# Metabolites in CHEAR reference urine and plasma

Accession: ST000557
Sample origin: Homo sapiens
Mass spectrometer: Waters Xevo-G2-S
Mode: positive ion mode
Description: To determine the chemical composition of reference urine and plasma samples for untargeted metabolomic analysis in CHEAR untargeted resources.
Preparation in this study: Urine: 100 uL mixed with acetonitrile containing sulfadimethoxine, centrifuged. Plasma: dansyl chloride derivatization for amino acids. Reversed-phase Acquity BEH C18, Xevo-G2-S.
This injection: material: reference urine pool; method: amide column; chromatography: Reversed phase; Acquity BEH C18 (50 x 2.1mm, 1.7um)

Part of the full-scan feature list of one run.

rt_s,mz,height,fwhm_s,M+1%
8,770.140,1.9e3,9,-
8,362.965,1.8e3,9,-
9,362.982,1.9e3,20,-
11,547.400,1.9e3,8,-
12,655.000,2.2e3,6,39
12,757.090,2.1e3,4,-
12,658.020,1.7e3,9,-
13,712.096,4.9e3,16,-
13,714.095,3.7e3,21,-
13,418.041,2.5e3,24,-
14,344.221,2.7e3,8,25
14,425.287,1.7e3,11,-
16,659.024,2.2e3,10,-
17,722.492,2.6e3,14,32
18,359.977,2.8e3,7,-
18,766.533,2.7e3,22,-
20,416.045,3.9e3,11,-
21,722.506,4.4e3,20,-
21,359.993,2.7e3,7,-
23,502.387,2.4e3,8,-
23,300.203,1.7e3,26,-
24,425.306,5.2e3,27,34
24,768.156,2.7e3,17,-
24,655.000,2.3e3,13,-
24,554.437,1.9e3,19,-
24,195.123,1.8e3,8,-
25,344.227,3.9e3,21,-
25,498.395,3.7e3,26,34
25,713.063,3.6e3,16,26
25,361.977,2.6e3,17,-
25,656.031,2.3e3,25,-
26,769.124,2.5e3,7,-
26,458.348,1.8e3,14,-
27,635.446,2.1e3,9,-
27,715.103,2.1e3,7,-
28,713.094,8.7e3,16,-
28,547.406,2.0e3,13,-
28,714.085,1.8e3,5,-
29,663.455,7.4e4,3,46
29,736.545,4.8e4,4,-
29,793.612,2.6e4,4,21
29,680.481,2.3e4,4,-
29,635.460,2.4e3,20,-
30,723.494,2.1e3,6,-
30,327.202,1.6e3,28,-
31,359.985,2.5e3,7,-
32,769.155,6.1e3,11,-
32,590.417,5.6e3,8,-
33,471.103,3.5e3,14,-
33,825.208,2.0e3,10,41
34,376.260,1.6e5,4,-
34,449.349,1.3e5,4,26
34,505.411,7.7e4,4,-
34,393.286,6.6e4,4,21
34,768.538,1.4e4,5,-
35,131.161,2.6e3,11,-
35,359.978,2.1e3,9,-
36,712.100,3.6e3,13,-
36,678.449,2.2e3,5,-
36,823.221,2.1e3,9,-
37,473.104,3.0e3,7,-
37,714.099,2.3e3,5,-
38,311.082,3.9e5,6,-
39,304.155,5.1e5,3,-
39,130.159,1.1e5,4,9
39,144.982,2.3e4,4,-
39,146.980,1.1e4,3,-
39,104.107,8.2e3,21,-
39,102.128,7.3e3,4,-
39,115.054,4.9e3,7,-
39,233.121,3.3e3,8,-
39,480.353,2.9e3,3,-
39,409.187,1.8e3,9,-
39,453.202,1.7e3,6,-
40,74.097,2.8e3,6,-
41,180.064,4.3e3,3,-
41,118.065,3.7e3,7,-
41,247.105,1.7e3,5,-
41,130.066,1.6e3,4,-
42,402.234,9.4e4,8,15
42,446.260,7.8e4,11,17
42,358.208,5.3e4,9,-
42,372.187,2.8e4,7,-
42,460.239,1.6e4,6,-
42,314.182,1.5e4,8,13
42,297.152,1.5e4,8,-
42,341.180,1.4e4,8,12
42,504.267,1.1e4,4,-
42,385.206,1.0e4,10,-
42,245.092,6.7e3,10,-
42,177.054,4.5e3,7,-
42,311.210,3.6e3,6,-
42,284.066,2.3e3,5,-
42,328.249,1.9e3,24,-
43,388.255,2.3e5,13,16
43,344.228,9.8e4,9,16
43,490.286,5.7e4,14,-
43,271.165,4.1e4,13,-
43,327.202,4.0e4,9,-
43,534.313,3.4e4,17,25
43,371.228,3.1e4,14,20
43,283.175,2.0e4,7,-
43,415.255,1.7e4,21,-
43,170.060,1.6e4,9,-
43,100.076,1.5e4,5,-
43,328.163,9.3e3,8,-
43,86.060,5.8e3,4,-
43,429.233,5.5e3,10,-
43,548.290,3.9e3,10,-
43,254.134,2.4e3,9,-
43,121.029,2.3e3,5,-
43,349.185,2.1e3,3,-
43,491.263,1.8e3,9,-
44,432.281,2.1e5,19,18
44,476.307,1.7e5,21,21
44,310.202,1.9e4,15,-
44,257.150,1.1e4,22,-
44,448.309,4.2e3,7,-
44,503.310,3.2e3,29,-
44,279.130,3.2e3,9,-
44,416.263,2.6e3,21,-
44,284.182,2.6e3,11,-
44,666.397,2.5e3,5,-
44,269.149,2.4e3,20,-
44,285.182,2.2e3,8,-
44,503.292,2.0e3,5,-
44,434.310,1.7e3,9,-
46,520.333,8.8e4,24,23
46,564.359,4.0e4,28,29
46,286.201,1.7e4,18,-
46,459.281,1.1e4,24,-
46,609.375,2.6e3,9,-
46,330.228,2.2e3,18,-
46,492.296,2.0e3,17,-
46,416.271,1.7e3,16,-
48,409.180,1.8e3,6,-
48,393.209,1.8e3,26,-
49,272.170,5.1e3,22,-
49,400.200,2.1e3,15,-
50,444.320,1.9e3,6,-
51,314.177,3.7e3,9,-
51,590.434,3.6e3,10,-
51,292.120,2.2e3,11,-
51,314.221,2.2e3,9,-
52,400.292,2.1e3,21,-
52,272.195,1.6e3,8,-
53,546.409,2.4e3,10,34
54,300.209,8.2e3,8,-
54,331.092,2.2e3,11,-
55,181.072,5.6e3,27,-
55,253.126,1.7e3,6,-
56,578.306,2.3e3,8,-
57,634.454,6.8e3,20,38
57,358.260,2.7e3,21,-
58,243.134,9.3e3,18,10
58,311.206,3.8e3,10,-
58,535.304,3.5e3,5,-
58,459.258,1.8e3,10,-
59,278.191,2.9e5,5,20
59,234.128,6.6e3,8,16
59,522.338,3.7e3,20,18
59,722.504,3.1e3,22,-
59,535.321,2.7e3,8,-
59,635.466,2.5e3,7,-
59,767.163,2.4e3,7,-
59,265.202,1.9e3,7,-
60,590.430,5.7e3,16,38
60,358.247,2.2e3,5,-
60,417.028,1.9e3,7,-
60,177.052,1.6e3,9,-
61,310.214,4.8e4,7,22
61,565.363,8.7e3,8,21
61,265.159,4.3e3,9,-
61,711.103,2.3e3,10,-
62,608.386,1.7e4,28,24
62,652.432,3.1e3,11,-
62,318.168,2.7e3,8,-
62,243.122,2.5e3,10,-
62,390.256,2.3e3,16,-
62,165.068,2.1e3,8,-
62,766.535,1.9e3,24,-
63,609.387,4.2e3,24,-
63,237.104,2.5e3,12,-
64,666.393,2.0e3,18,-
65,304.155,1.8e5,9,18
65,433.285,1.4e4,18,-
65,652.410,7.3e3,28,26
65,167.086,5.7e3,12,-
65,477.290,4.5e3,9,-
65,416.229,3.9e3,7,-
65,318.170,2.6e3,10,-
65,297.156,2.4e3,9,-
66,769.148,3.5e3,11,-
66,256.170,2.3e3,10,-
66,165.072,2.1e3,11,-
67,328.203,2.3e3,10,-
67,696.446,2.2e3,19,-
68,174.092,4.4e3,14,18
68,546.401,2.8e3,28,-
68,136.113,2.0e3,31,-
68,220.117,2.0e3,14,-
69,310.204,2.1e4,7,-
69,655.031,3.3e3,7,-
70,416.045,1.8e3,12,-
70,657.014,1.6e3,8,-
71,243.136,4.4e3,10,-
71,232.169,2.3e3,11,-
71,767.180,2.0e3,11,-
71,330.222,1.9e3,13,-
72,325.173,4.5e3,13,27
72,246.171,3.6e3,34,-
72,272.163,2.1e3,10,-
74,116.107,4.0e4,30,8
74,477.315,8.1e3,8,-
77,266.123,9.1e3,14,-
77,248.093,4.5e3,12,-
77,345.227,4.0e3,19,-
78,713.082,2.9e3,7,-
79,264.196,3.4e4,14,17
79,400.291,6.8e3,12,15
79,311.225,2.7e3,27,-
79,768.176,1.8e3,4,-
80,327.203,7.7e3,11,-
80,546.405,1.9e3,9,-
81,473.107,1.9e3,16,-
81,409.185,1.9e3,14,-
81,590.441,1.8e3,11,-
82,769.164,4.8e3,5,-
82,214.144,4.2e3,32,-
82,306.162,1.7e3,17,-
82,393.215,1.7e3,12,-
82,415.236,1.6e3,13,-
83,444.317,9.9e3,13,-
83,287.204,2.4e3,9,-
83,393.209,1.9e3,11,-
83,715.084,1.7e3,8,-
83,823.236,1.7e3,4,-
84,339.212,2.2e3,12,-
84,416.050,2.1e3,9,-
85,272.202,3.3e3,14,-
85,459.281,3.2e3,16,-
86,477.311,8.8e3,14,-
86,358.212,4.9e3,8,-
86,711.133,2.4e3,8,-
87,338.209,1.1e4,26,-
87,488.345,9.3e3,15,18
87,769.186,2.6e3,8,-
87,767.120,2.3e3,9,-
87,445.322,1.6e3,10,-
88,477.327,4.7e3,9,-
88,488.370,1.9e3,9,-
89,532.369,1.2e4,8,17
89,151.124,2.7e3,19,-
89,478.313,2.0e3,11,-
90,576.399,6.9e3,8,27
90,328.250,3.9e3,13,-
90,655.061,2.4e3,18,-
90,497.241,2.4e3,9,-
90,453.214,2.2e3,7,-
90,437.239,2.1e3,13,-
90,771.158,2.1e3,6,-
90,459.302,1.8e3,14,-
90,338.235,1.8e3,8,36
91,205.080,3.2e4,21,12
91,358.981,3.0e4,14,12
91,122.097,1.3e4,31,-
91,576.388,5.4e3,8,38
91,335.199,4.5e3,24,-
91,576.416,2.9e3,8,-
91,541.263,2.6e3,6,-
91,451.233,2.0e3,9,-
91,657.004,1.9e3,16,-
91,664.451,1.8e3,8,-
91,460.270,1.7e3,22,-
91,659.024,1.6e3,14,-
92,415.043,2.5e4,21,16
92,302.233,1.8e4,19,-
92,711.096,1.4e4,17,39
92,314.232,1.1e4,21,-
92,144.982,5.8e3,26,-
92,713.066,4.9e3,8,-
92,459.287,3.6e3,12,-
92,714.093,3.6e3,14,-
92,498.402,2.7e3,14,-
92,397.181,2.7e3,12,-
92,418.051,2.6e3,6,-
92,137.107,2.4e3,14,-
92,146.981,2.3e3,25,-
92,823.226,2.3e3,11,-
92,330.234,2.2e3,10,-
92,811.132,2.0e3,8,-
93,767.159,8.8e3,25,35
93,108.081,7.6e3,25,-
93,655.036,7.0e3,16,29
93,414.271,6.9e3,12,-
93,471.104,4.8e3,16,21
93,620.424,4.3e3,10,-
93,74.097,3.7e3,37,-
93,769.131,3.1e3,20,-
93,823.218,2.7e3,8,-
93,757.089,2.4e3,13,-
93,655.004,2.2e3,16,-
93,524.358,2.1e3,7,-
93,585.293,1.8e3,8,-
94,94.066,1.0e5,22,7
94,458.296,1.0e4,12,-
94,358.261,6.8e3,25,-
94,502.323,6.7e3,10,-
94,375.137,5.6e3,10,20
94,370.244,4.5e3,6,-
94,678.488,2.7e3,24,-
94,546.412,2.6e3,11,-
94,362.974,2.1e3,9,-
94,701.002,2.1e3,11,-
94,664.466,2.0e3,9,-
94,379.135,1.7e3,7,-
95,634.456,4.1e3,25,-
95,678.477,3.0e3,14,45
95,757.065,3.0e3,13,34
95,715.085,2.4e3,7,-
95,771.150,2.3e3,9,27
95,755.075,2.1e3,16,-
96,300.217,1.1e4,20,17
96,335.205,2.9e3,8,-
96,546.401,2.6e3,20,-
96,503.309,2.2e3,8,-
96,652.441,2.0e3,8,-
96,579.344,1.8e3,4,-
96,93.058,1.7e3,19,-
97,608.386,1.7e4,9,25
97,403.254,3.5e3,4,-
97,591.276,1.6e3,5,-
98,341.181,8.2e3,9,-
98,314.181,6.8e3,8,11
98,311.204,5.5e3,16,-
98,622.368,3.4e3,17,32
99,402.234,4.9e4,11,16
99,446.260,4.2e4,11,19
99,490.287,3.2e4,13,-
99,310.202,3.2e4,16,18
99,358.207,2.8e4,10,10
99,652.412,7.5e3,14,29
99,385.209,6.3e3,7,-
99,429.237,2.8e3,12,-
99,288.215,2.4e3,20,-
99,327.210,2.4e3,10,-
99,356.242,2.3e3,22,-
99,326.196,1.9e3,9,-
99,666.394,1.7e3,13,-
99,303.240,1.6e3,7,-
100,534.313,1.8e4,14,21
100,578.339,9.6e3,11,-
100,297.155,5.4e3,8,17
100,258.216,4.1e3,19,-
100,247.106,2.3e3,7,-
100,535.337,1.8e3,8,-
100,341.160,1.7e3,13,-
100,257.151,1.6e3,12,-
100,473.104,1.6e3,9,-
101,286.201,2.9e4,24,17
101,283.175,4.5e3,8,-
101,696.459,1.9e3,6,-
101,328.210,1.9e3,13,-
102,312.216,8.5e3,33,20
102,491.291,6.8e3,11,-
102,272.166,6.3e3,11,-
102,504.268,5.6e3,8,-
102,715.094,1.7e3,4,-
103,372.187,9.9e3,19,-
103,327.192,2.4e3,13,-
103,460.217,1.6e3,5,-
104,200.129,8.3e4,22,11
104,460.239,7.7e3,12,19
104,328.161,3.0e3,16,-
104,548.293,2.6e3,12,-
104,767.144,2.4e3,5,-
104,300.193,2.0e3,8,-
105,321.185,1.8e4,9,15
105,182.118,8.4e3,28,12
105,130.159,4.6e3,7,-
106,314.245,1.9e3,7,-
106,302.193,1.9e3,4,-
106,220.119,1.8e3,14,-
106,186.125,1.7e3,9,-
107,307.169,1.1e5,6,-
107,293.155,2.0e4,7,-
107,232.155,1.2e4,12,-
107,293.142,7.5e3,10,-
107,484.377,3.7e3,12,-
107,152.106,1.9e3,11,-
107,218.137,1.8e3,13,-
108,104.108,1.9e4,9,7
108,246.169,6.4e3,17,-
108,324.193,4.5e3,8,-
108,125.108,2.8e3,16,-
109,323.166,1.1e4,4,-
109,291.142,5.5e3,9,-
109,150.092,3.3e3,6,-
109,124.076,3.1e3,7,-
109,309.149,3.0e3,8,-
